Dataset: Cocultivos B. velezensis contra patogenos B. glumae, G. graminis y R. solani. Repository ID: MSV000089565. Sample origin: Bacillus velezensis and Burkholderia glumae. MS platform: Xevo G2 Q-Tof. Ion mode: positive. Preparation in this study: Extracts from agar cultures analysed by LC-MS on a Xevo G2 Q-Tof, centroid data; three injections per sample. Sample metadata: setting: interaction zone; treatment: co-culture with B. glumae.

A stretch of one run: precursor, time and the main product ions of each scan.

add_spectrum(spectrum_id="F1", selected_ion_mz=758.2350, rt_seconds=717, mass=[73.050, 147.070, 148.071, 149.050, 207.038, 209.019, 221.090, 222.091, 225.049, 265.027, 267.005, 268.006, 268.987, 281.058, 282.058, 283.055, 299.067, 324.994, 326.974, 327.974, 328.972, 341.026, 342.026, 343.023, 355.078, 356.081, 400.991, 415.045, 416.048], relInt=[7, 35, 3, 23, 17, 4, 32, 3, 4, 5, 12, 2, 4, 100, 22, 7, 4, 6, 27, 5, 3, 51, 13, 5, 8, 2, 2, 9, 3])

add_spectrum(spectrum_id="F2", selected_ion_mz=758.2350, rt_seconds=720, mass=[73.050, 147.070, 148.072, 149.050, 207.038, 208.038, 209.021, 221.091, 222.091, 225.050, 265.027, 267.007, 268.007, 268.988, 281.058, 282.059, 283.056, 299.069, 324.994, 326.974, 327.974, 328.972, 341.026, 342.027, 343.023, 355.078, 400.995, 415.046, 416.046], relInt=[6, 36, 3, 22, 17, 2, 4, 31, 4, 4, 6, 12, 3, 3, 100, 21, 7, 4, 7, 26, 5, 2, 52, 10, 5, 8, 3, 9, 2])

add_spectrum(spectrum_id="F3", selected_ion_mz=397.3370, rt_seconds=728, mass=[83.090, 86.104, 93.073, 95.091, 105.073, 109.078, 115.059, 116.059, 117.075, 129.074, 137.140, 140.140, 145.104, 147.120, 148.119, 149.033, 159.113, 163.117, 171.079, 181.169, 182.106, 186.135, 197.131, 199.148, 216.081, 217.194, 221.937, 257.157, 279.305, 290.197, 325.003, 334.331, 351.227, 356.208, 384.266, 397.338], relInt=[16, 7, 14, 17, 40, 22, 7, 6, 15, 10, 8, 11, 12, 14, 10, 6, 25, 6, 8, 10, 6, 10, 11, 13, 9, 6, 6, 7, 8, 6, 11, 6, 6, 6, 11, 100])

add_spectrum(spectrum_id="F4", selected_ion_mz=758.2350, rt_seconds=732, mass=[73.050, 147.070, 148.071, 149.050, 150.048, 207.038, 209.020, 221.091, 222.090, 223.087, 225.049, 265.026, 267.006, 268.005, 268.988, 281.058, 282.058, 283.056, 299.069, 324.994, 326.974, 327.975, 328.971, 341.025, 342.026, 343.024, 355.078, 400.994, 415.046, 416.045], relInt=[8, 37, 3, 24, 2, 18, 3, 33, 5, 2, 4, 5, 13, 2, 4, 100, 23, 8, 5, 6, 29, 5, 3, 51, 13, 6, 7, 3, 9, 3])

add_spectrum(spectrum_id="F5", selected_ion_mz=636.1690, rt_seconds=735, mass=[634.154, 636.161], relInt=[2, 100])

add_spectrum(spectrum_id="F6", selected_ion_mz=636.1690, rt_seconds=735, mass=[96.088, 266.286, 555.505, 636.161], relInt=[1, 1, 1, 100])

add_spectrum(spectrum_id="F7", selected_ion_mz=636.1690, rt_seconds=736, mass=[270.130, 403.262, 577.408, 634.157, 636.162], relInt=[1, 1, 2, 3, 100])

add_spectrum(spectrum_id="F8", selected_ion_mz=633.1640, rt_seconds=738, mass=[116.057, 135.121, 149.138, 150.053, 252.263, 284.078, 360.067, 367.175, 543.452, 591.419, 605.689, 619.152, 631.391, 633.162], relInt=[1, 1, 1, 2, 1, 1, 1, 1, 1, 1, 1, 1, 1, 100])

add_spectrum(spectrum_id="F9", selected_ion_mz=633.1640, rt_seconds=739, mass=[82.075, 119.083, 133.102, 136.062, 212.029, 245.142, 252.165, 271.064, 315.200, 316.091, 323.230, 331.128, 332.373, 365.200, 367.107, 367.122, 376.061, 408.135, 558.587, 563.311, 572.464, 591.342, 591.417, 592.383, 606.370, 633.167], relInt=[1, 1, 1, 1, 1, 1, 1, 1, 1, 1, 1, 1, 1, 1, 1, 1, 1, 1, 1, 1, 1, 1, 1, 1, 1, 100])

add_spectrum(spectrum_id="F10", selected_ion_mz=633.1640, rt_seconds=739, mass=[73.050, 79.054, 95.093, 96.095, 99.053, 107.085, 109.105, 131.098, 135.151, 187.143, 195.069, 199.036, 217.164, 221.179, 235.121, 248.182, 250.170, 268.122, 278.249, 309.286, 320.244, 321.327, 324.353, 339.997, 353.348, 365.386, 367.965, 376.059, 479.256, 515.210, 586.486, 588.431, 591.433, 615.416, 618.481, 633.162], relInt=[2, 1, 1, 1, 1, 1, 1, 1, 1, 1, 1, 1, 1, 1, 1, 1, 1, 1, 2, 1, 1, 2, 1, 1, 1, 1, 1, 1, 1, 1, 1, 1, 1, 1, 1, 100])

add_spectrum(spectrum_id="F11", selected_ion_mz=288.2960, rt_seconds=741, mass=[70.069, 77.043, 81.073, 87.046, 88.080, 88.955, 100.957, 102.091, 106.089, 107.088, 116.065, 136.030, 141.072, 141.983, 144.083, 149.032, 151.118, 158.108, 176.989, 179.008, 186.135, 191.159, 205.017, 207.004, 207.050, 220.005, 220.989, 222.945, 248.995, 249.005, 249.013, 250.009, 252.968, 253.952, 270.302, 288.295], relInt=[68, 9, 4, 5, 100, 4, 5, 8, 68, 5, 4, 7, 6, 11, 14, 5, 12, 8, 5, 9, 7, 4, 4, 10, 4, 4, 7, 4, 6, 5, 6, 4, 5, 4, 5, 48])

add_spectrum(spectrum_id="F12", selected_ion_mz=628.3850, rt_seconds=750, mass=[134.064, 136.044, 137.047, 248.171, 404.133, 405.136, 516.260, 517.262, 628.387], relInt=[27, 56, 4, 4, 100, 21, 60, 17, 46])

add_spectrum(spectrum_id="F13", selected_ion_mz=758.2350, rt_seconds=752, mass=[73.050, 147.070, 148.070, 149.050, 207.038, 208.037, 209.019, 221.091, 222.093, 225.048, 265.027, 267.005, 268.992, 281.058, 282.058, 283.056, 299.068, 324.993, 326.974, 327.973, 341.026, 342.027, 343.023, 355.077, 359.033, 400.993, 415.047, 416.047], relInt=[8, 31, 3, 19, 16, 2, 4, 28, 4, 3, 4, 11, 4, 100, 19, 7, 4, 6, 23, 5, 50, 11, 4, 7, 2, 2, 8, 3])

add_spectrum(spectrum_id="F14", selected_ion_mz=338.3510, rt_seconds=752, mass=[83.090, 88.079, 102.095, 116.111, 256.271, 257.274], relInt=[3, 16, 11, 3, 100, 21])

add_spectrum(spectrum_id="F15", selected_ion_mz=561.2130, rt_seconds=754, mass=[69.075, 86.100, 97.069, 110.100, 112.117, 115.079, 128.110, 141.984, 252.963, 266.978, 292.981, 293.986, 294.980, 305.989, 306.999, 307.991, 320.002, 323.075, 334.021, 335.020, 348.038, 364.105, 388.104, 390.084, 391.088, 392.089, 406.115, 407.117, 408.112, 413.161, 430.126, 443.147, 448.127, 499.208, 515.203, 517.216], relInt=[2, 8, 3, 7, 4, 2, 3, 2, 2, 4, 10, 7, 3, 16, 3, 3, 7, 4, 11, 3, 8, 12, 4, 72, 15, 9, 100, 22, 12, 3, 4, 4, 5, 6, 3, 3])

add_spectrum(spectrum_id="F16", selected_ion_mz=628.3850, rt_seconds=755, mass=[134.064, 136.043, 137.046, 248.170, 404.133, 405.135, 516.260, 517.263, 518.268, 628.387], relInt=[30, 55, 3, 5, 100, 22, 60, 18, 2, 47])

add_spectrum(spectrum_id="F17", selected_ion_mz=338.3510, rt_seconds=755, mass=[83.090, 88.079, 102.095, 116.110, 256.270, 257.273], relInt=[3, 16, 8, 4, 100, 15])

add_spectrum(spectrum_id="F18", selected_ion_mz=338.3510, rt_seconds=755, mass=[74.064, 83.089, 88.079, 93.074, 95.089, 102.095, 116.111, 256.270, 257.273], relInt=[3, 4, 14, 2, 2, 10, 4, 100, 16])

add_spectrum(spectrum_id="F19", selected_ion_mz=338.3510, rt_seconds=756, mass=[79.057, 81.075, 83.090, 88.079, 93.074, 95.087, 97.103, 102.095, 116.110, 121.106, 256.269, 257.273], relInt=[2, 2, 3, 14, 3, 4, 3, 8, 3, 3, 100, 14])

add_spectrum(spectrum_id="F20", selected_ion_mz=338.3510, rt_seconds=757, mass=[69.074, 79.057, 81.071, 83.092, 86.100, 88.079, 91.060, 93.073, 95.088, 97.067, 97.105, 102.095, 105.074, 107.089, 109.105, 111.085, 114.095, 116.113, 121.104, 135.114, 256.270, 257.273], relInt=[4, 7, 7, 8, 2, 13, 3, 10, 8, 4, 8, 12, 3, 6, 4, 4, 3, 4, 7, 2, 100, 17])

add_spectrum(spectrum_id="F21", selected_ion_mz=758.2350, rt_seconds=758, mass=[73.050, 147.070, 148.071, 149.049, 207.038, 209.018, 221.090, 222.092, 223.082, 225.049, 265.027, 267.006, 268.985, 281.058, 282.059, 283.055, 299.069, 324.993, 326.974, 327.974, 328.971, 341.025, 342.026, 343.024, 355.077, 356.079, 400.993, 415.046, 416.047], relInt=[7, 37, 3, 23, 17, 4, 33, 4, 3, 4, 5, 11, 3, 100, 21, 7, 4, 7, 26, 4, 2, 52, 10, 5, 8, 2, 2, 10, 3])

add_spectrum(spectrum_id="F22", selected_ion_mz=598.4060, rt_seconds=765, mass=[598.408], relInt=[100])

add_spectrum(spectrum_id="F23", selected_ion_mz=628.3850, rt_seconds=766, mass=[134.064, 136.044, 137.047, 248.172, 404.133, 405.136, 516.260, 517.263, 628.386], relInt=[27, 58, 3, 4, 100, 20, 59, 18, 49])

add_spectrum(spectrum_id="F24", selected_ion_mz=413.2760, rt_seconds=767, mass=[59.989, 86.066, 88.025, 91.062, 94.068, 97.070, 107.090, 110.090, 116.057, 128.062, 131.045, 135.097, 146.112, 154.995, 160.086, 171.009, 171.209, 188.172, 189.022, 189.134, 194.983, 195.038, 201.161, 202.228, 203.181, 208.117, 228.273, 229.241, 230.255, 262.158, 301.148, 302.149, 303.163, 326.964, 327.964, 390.137], relInt=[4, 3, 10, 3, 3, 7, 3, 4, 15, 3, 3, 9, 4, 6, 3, 23, 4, 3, 100, 3, 3, 4, 3, 3, 4, 3, 3, 3, 10, 3, 32, 11, 4, 24, 7, 3])

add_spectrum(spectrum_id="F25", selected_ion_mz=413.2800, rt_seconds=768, mass=[81.084, 83.049, 88.023, 95.084, 105.069, 116.053, 116.063, 119.093, 145.101, 156.137, 157.082, 171.011, 171.125, 172.119, 173.124, 185.144, 189.021, 190.019, 191.034, 201.081, 204.138, 212.073, 212.962, 219.138, 225.058, 266.095, 274.171, 301.147, 302.152, 303.148, 326.968, 327.963, 328.985, 350.179, 372.178, 413.276], relInt=[3, 3, 10, 3, 3, 18, 9, 3, 3, 3, 3, 13, 3, 4, 5, 4, 100, 19, 3, 4, 3, 3, 3, 3, 3, 4, 3, 79, 15, 4, 3, 3, 3, 3, 3, 41])

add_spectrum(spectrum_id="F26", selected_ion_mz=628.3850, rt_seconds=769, mass=[134.064, 136.044, 137.047, 248.170, 404.133, 405.135, 406.139, 516.260, 517.263, 628.387], relInt=[28, 55, 3, 4, 100, 18, 2, 57, 16, 44])

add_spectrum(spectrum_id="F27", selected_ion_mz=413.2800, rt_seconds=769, mass=[69.075, 73.043, 73.050, 74.056, 88.023, 99.050, 103.959, 116.060, 117.060, 151.037, 171.000, 171.012, 172.015, 172.119, 188.143, 189.022, 190.021, 191.028, 193.112, 214.131, 230.250, 244.277, 250.980, 252.970, 267.001, 267.017, 268.007, 268.991, 269.142, 270.133, 301.148, 302.149, 303.162, 326.973, 327.974, 413.278], relInt=[4, 7, 12, 10, 14, 4, 4, 26, 11, 4, 7, 28, 4, 4, 5, 100, 9, 4, 7, 4, 12, 5, 20, 6, 37, 6, 13, 6, 6, 4, 92, 17, 4, 29, 4, 25])

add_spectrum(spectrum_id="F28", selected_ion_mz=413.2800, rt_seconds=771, mass=[62.061, 69.076, 73.051, 84.055, 88.024, 97.067, 105.070, 116.057, 117.074, 146.102, 151.027, 171.012, 172.013, 183.098, 189.020, 191.025, 222.964, 226.067, 230.257, 250.972, 251.982, 252.959, 254.961, 267.010, 268.009, 268.975, 269.005, 286.002, 301.149, 326.973, 327.954, 328.957, 351.160, 355.072, 396.307, 413.275], relInt=[10, 8, 95, 7, 16, 7, 12, 31, 20, 17, 7, 42, 15, 13, 88, 9, 9, 7, 7, 27, 14, 56, 9, 66, 14, 12, 26, 20, 100, 14, 31, 8, 7, 17, 7, 19])

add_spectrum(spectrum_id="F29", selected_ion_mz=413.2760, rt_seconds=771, mass=[116.057, 117.076, 129.078, 148.125, 151.023, 171.002, 171.128, 172.121, 189.023, 190.027, 192.979, 195.044, 213.880, 230.249, 244.929, 250.971, 251.972, 252.954, 258.142, 264.190, 265.020, 267.007, 268.003, 268.998, 270.985, 301.149, 302.147, 304.165, 326.978, 327.975, 328.961, 336.256, 344.977, 397.224, 408.103, 413.274], relInt=[12, 9, 7, 6, 6, 11, 7, 11, 62, 6, 17, 5, 6, 20, 6, 22, 11, 37, 7, 6, 6, 62, 11, 10, 9, 100, 21, 6, 28, 6, 32, 6, 6, 6, 8, 90])

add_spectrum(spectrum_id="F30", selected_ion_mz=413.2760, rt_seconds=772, mass=[116.054, 145.033, 149.135, 151.086, 154.084, 154.135, 158.063, 163.116, 164.076, 169.107, 172.119, 189.016, 197.136, 202.225, 227.148, 230.249, 240.134, 240.243, 242.205, 250.974, 252.971, 253.904, 254.934, 265.118, 268.013, 269.003, 270.985, 288.290, 301.148, 326.974, 354.333, 355.099, 355.781, 380.276, 406.318, 413.282], relInt=[34, 8, 6, 6, 6, 7, 18, 6, 10, 13, 6, 15, 9, 6, 8, 17, 6, 9, 7, 26, 9, 6, 18, 9, 13, 23, 6, 14, 35, 100, 12, 8, 7, 8, 9, 21])

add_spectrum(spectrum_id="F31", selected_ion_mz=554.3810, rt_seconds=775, mass=[131.091, 136.124, 147.124, 172.116, 180.146, 192.096, 200.007, 229.102, 242.047, 242.064, 244.053, 258.043, 289.218, 331.894, 364.349, 393.199, 414.904, 430.923, 455.353, 469.351, 472.024, 515.279, 523.286, 539.436, 546.495, 554.381], relInt=[1, 1, 1, 2, 1, 1, 1, 2, 2, 1, 3, 1, 2, 1, 1, 1, 1, 1, 1, 1, 2, 2, 1, 3, 1, 100])

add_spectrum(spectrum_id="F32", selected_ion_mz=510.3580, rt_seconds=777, mass=[80.057, 89.059, 89.066, 95.089, 154.128, 156.078, 172.119, 259.127, 261.105, 271.161, 274.142, 322.144, 331.181, 437.228, 468.047, 474.338, 510.352], relInt=[3, 4, 2, 3, 2, 2, 3, 5, 2, 3, 2, 2, 2, 3, 9, 4, 100])

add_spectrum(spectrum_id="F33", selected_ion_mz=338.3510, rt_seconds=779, mass=[105.073, 107.090, 109.104, 110.106, 111.085, 111.122, 114.095, 119.091, 121.105, 122.109, 123.119, 125.100, 128.113, 128.147, 135.121, 136.124, 138.130, 139.118, 142.126, 149.137, 150.140, 153.132, 156.181, 163.151, 167.147, 170.186, 195.183, 219.215, 240.277, 254.291, 280.309, 294.315, 296.339, 297.341, 303.313, 338.347], relInt=[14, 24, 12, 5, 15, 5, 16, 5, 77, 7, 13, 43, 10, 7, 100, 12, 5, 19, 14, 54, 8, 17, 6, 22, 5, 6, 5, 6, 5, 13, 5, 5, 51, 8, 10, 12])

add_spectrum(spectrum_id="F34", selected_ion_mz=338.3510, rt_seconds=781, mass=[55.058, 67.058, 69.073, 71.089, 72.085, 77.042, 79.058, 81.073, 83.052, 83.089, 84.090, 85.105, 86.063, 86.100, 91.058, 93.074, 94.076, 95.089, 96.092, 97.068, 97.104, 98.107, 100.079, 105.073, 107.089, 109.105, 111.084, 111.120, 114.095, 121.105, 123.119, 125.101, 135.121, 139.115, 149.137, 296.337], relInt=[7, 20, 63, 9, 11, 21, 52, 71, 13, 100, 9, 12, 15, 6, 31, 92, 7, 90, 7, 45, 77, 8, 28, 6, 55, 36, 29, 15, 19, 43, 8, 11, 34, 6, 15, 7])

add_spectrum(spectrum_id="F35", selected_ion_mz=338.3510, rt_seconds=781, mass=[105.071, 107.090, 109.106, 111.084, 111.118, 112.089, 114.094, 121.106, 122.108, 123.119, 124.118, 125.100, 125.138, 128.111, 128.147, 135.120, 136.123, 137.136, 139.115, 142.128, 142.160, 149.136, 150.141, 153.134, 157.141, 163.153, 167.146, 177.170, 181.165, 191.183, 254.285, 279.276, 296.336, 320.337, 321.320, 338.347], relInt=[12, 34, 17, 18, 4, 8, 10, 98, 12, 21, 5, 28, 5, 19, 8, 100, 7, 8, 22, 12, 8, 54, 7, 9, 5, 22, 5, 12, 7, 10, 16, 5, 54, 5, 8, 16])

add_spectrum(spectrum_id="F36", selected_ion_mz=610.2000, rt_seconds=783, mass=[73.050, 147.070, 148.071, 149.050, 150.051, 207.038, 221.091, 222.091, 223.088, 248.995, 250.975, 252.957, 265.026, 266.026, 267.006, 268.006, 268.991, 269.986, 270.984, 281.058, 282.059, 283.056, 285.016, 299.070, 326.974, 327.974, 328.971, 341.027, 355.078, 356.079, 357.077, 384.962, 400.993, 401.994, 402.990], relInt=[30, 38, 4, 25, 2, 7, 58, 11, 4, 2, 6, 2, 14, 3, 100, 24, 40, 5, 2, 70, 17, 7, 8, 2, 20, 5, 2, 2, 39, 13, 7, 7, 39, 12, 7])

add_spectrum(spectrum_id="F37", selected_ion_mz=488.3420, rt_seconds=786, mass=[73.050, 88.024, 89.032, 91.057, 111.043, 141.987, 142.939, 147.067, 149.051, 151.048, 199.101, 213.074, 230.239, 272.159, 305.181, 331.180, 384.959, 385.967, 386.943, 386.972, 396.697, 400.994, 401.997, 402.996, 404.972, 406.223, 433.337, 488.344], relInt=[18, 7, 6, 6, 6, 9, 12, 33, 25, 14, 8, 9, 9, 7, 13, 8, 69, 29, 27, 10, 5, 100, 31, 22, 9, 6, 6, 23])

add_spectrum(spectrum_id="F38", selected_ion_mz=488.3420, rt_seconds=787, mass=[73.050, 107.058, 127.043, 135.028, 142.946, 147.071, 148.072, 149.046, 149.055, 171.062, 201.062, 284.960, 313.213, 317.026, 326.964, 338.873, 367.287, 376.808, 378.219, 384.968, 385.965, 386.941, 386.984, 387.722, 400.994, 401.993, 402.990, 475.071, 488.341], relInt=[5, 4, 6, 7, 5, 46, 5, 19, 5, 4, 4, 4, 3, 6, 5, 4, 3, 4, 4, 36, 14, 22, 3, 5, 100, 12, 10, 3, 10])

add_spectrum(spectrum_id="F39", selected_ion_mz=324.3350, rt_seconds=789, mass=[84.084, 86.100, 87.103, 112.080, 140.111, 142.127, 156.144, 324.334], relInt=[2, 58, 2, 2, 2, 2, 3, 100])

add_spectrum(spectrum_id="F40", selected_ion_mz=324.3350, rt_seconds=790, mass=[69.073, 84.084, 86.100, 87.103, 112.080, 140.111, 142.126, 156.141, 250.976, 324.333], relInt=[1, 2, 54, 2, 1, 2, 2, 3, 1, 100])
